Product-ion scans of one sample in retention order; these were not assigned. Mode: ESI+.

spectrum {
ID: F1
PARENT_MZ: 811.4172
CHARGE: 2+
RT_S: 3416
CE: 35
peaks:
[308.207, 41]
[666.194, 131]
[666.915, 43]
[679.848, 241]
[680.517, 445]
[681.328, 46]
[722.685, 148]
[727.560, 40]
[736.309, 456]
[737.111, 999]
[788.159, 248]
[788.984, 69]
[793.268, 79]
[794.012, 58]
[801.788, 80]
[994.451, 39]
[1065.551, 63]
[1066.525, 61]
[1164.494, 172]
[1165.548, 137]
[1221.575, 74]
[1222.553, 73]
}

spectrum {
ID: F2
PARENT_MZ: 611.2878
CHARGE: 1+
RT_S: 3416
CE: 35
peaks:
[195.146, 138]
[196.153, 60]
[236.189, 59]
[237.237, 37]
[365.250, 53]
[366.227, 115]
[367.241, 39]
[368.227, 56]
[369.190, 85]
[397.256, 403]
[398.262, 968]
[399.284, 180]
[436.207, 67]
[437.216, 128]
[448.271, 430]
[449.258, 999]
[450.346, 228]
[578.279, 295]
[579.321, 92]
[592.374, 33]
[593.326, 44]
}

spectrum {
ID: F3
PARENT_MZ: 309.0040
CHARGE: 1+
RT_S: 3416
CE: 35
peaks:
[175.095, 49]
[175.992, 49]
[202.015, 129]
[203.037, 215]
[209.042, 89]
[210.132, 72]
[244.144, 186]
[245.076, 933]
[246.116, 140]
[266.035, 152]
[266.959, 394]
[280.091, 228]
[281.009, 999]
}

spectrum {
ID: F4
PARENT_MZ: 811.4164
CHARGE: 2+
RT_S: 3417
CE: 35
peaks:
[665.785, 55]
[666.482, 75]
[680.093, 447]
[680.998, 65]
[722.653, 134]
[727.701, 44]
[736.614, 999]
[737.461, 196]
[787.921, 80]
[788.560, 121]
[793.647, 73]
[801.700, 44]
[994.420, 35]
[1065.508, 69]
[1066.537, 45]
[1164.536, 142]
[1165.603, 102]
[1221.567, 55]
[1222.607, 49]
}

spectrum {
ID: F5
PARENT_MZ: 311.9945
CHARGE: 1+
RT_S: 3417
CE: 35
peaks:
[177.117, 71]
[203.922, 195]
[206.020, 64]
[210.161, 55]
[211.172, 63]
[246.029, 620]
[247.056, 69]
[248.061, 287]
[249.101, 37]
[269.895, 548]
[283.972, 999]
}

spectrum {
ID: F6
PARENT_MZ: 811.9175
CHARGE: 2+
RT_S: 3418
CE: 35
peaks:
[666.608, 171]
[680.202, 522]
[681.007, 328]
[722.882, 115]
[723.632, 97]
[728.559, 72]
[736.748, 999]
[737.469, 703]
[788.580, 274]
[793.682, 122]
[794.572, 65]
[802.274, 115]
[995.511, 56]
[1065.486, 50]
[1066.471, 100]
[1067.509, 39]
[1164.636, 107]
[1165.573, 230]
[1166.598, 95]
[1221.841, 52]
[1222.658, 82]
[1223.600, 47]
}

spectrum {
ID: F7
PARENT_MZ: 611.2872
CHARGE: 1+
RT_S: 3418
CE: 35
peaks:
[195.073, 126]
[196.070, 55]
[236.092, 59]
[237.203, 43]
[365.275, 61]
[366.253, 128]
[367.305, 31]
[368.277, 70]
[369.189, 109]
[397.264, 435]
[398.245, 990]
[399.215, 218]
[435.335, 35]
[436.172, 64]
[437.215, 125]
[448.230, 440]
[449.211, 999]
[450.198, 223]
[578.255, 309]
[579.305, 97]
[593.272, 39]
}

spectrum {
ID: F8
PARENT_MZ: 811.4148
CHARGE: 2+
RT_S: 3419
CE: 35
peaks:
[666.080, 131]
[680.119, 461]
[680.968, 92]
[722.402, 65]
[723.089, 78]
[727.722, 33]
[728.400, 30]
[736.594, 999]
[737.385, 147]
[787.798, 80]
[788.562, 133]
[793.567, 85]
[801.763, 52]
[994.405, 34]
[1065.495, 72]
[1066.484, 49]
[1164.537, 155]
[1165.542, 109]
[1166.563, 39]
[1221.594, 65]
[1222.607, 41]
}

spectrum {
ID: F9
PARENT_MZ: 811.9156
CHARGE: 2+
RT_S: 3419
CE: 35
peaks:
[666.280, 93]
[667.052, 42]
[680.274, 321]
[681.078, 181]
[723.083, 114]
[728.554, 46]
[736.981, 999]
[737.985, 127]
[788.224, 95]
[788.896, 110]
[793.709, 60]
[794.425, 34]
[802.266, 68]
[995.567, 33]
[1065.469, 33]
[1164.531, 65]
[1165.487, 133]
[1166.621, 59]
[1222.639, 54]
[1223.569, 37]
}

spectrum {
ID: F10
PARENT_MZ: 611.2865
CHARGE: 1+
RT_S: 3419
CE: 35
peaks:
[195.147, 124]
[196.146, 68]
[236.231, 65]
[237.258, 38]
[365.273, 67]
[366.245, 119]
[367.195, 31]
[368.272, 65]
[369.214, 94]
[397.349, 489]
[398.278, 909]
[399.267, 147]
[435.442, 30]
[436.310, 76]
[437.226, 141]
[448.219, 426]
[449.221, 999]
[450.161, 173]
[578.268, 308]
[579.338, 82]
[593.178, 48]
}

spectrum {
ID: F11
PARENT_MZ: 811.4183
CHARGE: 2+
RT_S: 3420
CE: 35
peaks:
[665.774, 60]
[666.538, 87]
[680.117, 539]
[680.987, 115]
[722.708, 131]
[723.510, 36]
[736.636, 999]
[737.479, 278]
[787.803, 62]
[788.477, 154]
[793.241, 55]
[794.080, 69]
[802.115, 37]
[994.440, 33]
[995.446, 41]
[1065.510, 48]
[1066.530, 62]
[1164.559, 148]
[1165.583, 141]
[1166.541, 46]
[1221.693, 61]
[1222.594, 58]
}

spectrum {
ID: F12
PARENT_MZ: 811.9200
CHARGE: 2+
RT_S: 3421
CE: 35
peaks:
[666.262, 115]
[667.001, 62]
[680.273, 467]
[681.051, 217]
[722.802, 143]
[723.578, 59]
[728.050, 55]
[736.808, 999]
[737.503, 435]
[788.317, 162]
[789.088, 104]
[793.777, 102]
[794.609, 37]
[802.257, 104]
[995.492, 34]
[1065.492, 47]
[1066.488, 83]
[1164.569, 102]
[1165.561, 205]
[1166.517, 79]
[1222.596, 79]
[1223.654, 44]
}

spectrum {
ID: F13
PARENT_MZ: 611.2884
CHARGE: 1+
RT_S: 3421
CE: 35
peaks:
[195.094, 148]
[196.153, 78]
[236.179, 52]
[237.227, 48]
[365.316, 50]
[366.318, 112]
[367.273, 53]
[368.311, 75]
[369.180, 111]
[397.248, 455]
[398.284, 882]
[399.261, 258]
[436.271, 71]
[437.240, 119]
[438.206, 39]
[448.224, 439]
[449.215, 999]
[450.298, 264]
[578.309, 307]
[579.317, 119]
[592.365, 39]
[593.383, 48]
}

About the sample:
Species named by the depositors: Brassica oleracea var. capitata
Instrument: LTQ-FT (Thermo Fisher Scientific)
Sample: tissue: leaf; organism: Brassica oleracea var. capitata; cultivar: Hatukoi
Study: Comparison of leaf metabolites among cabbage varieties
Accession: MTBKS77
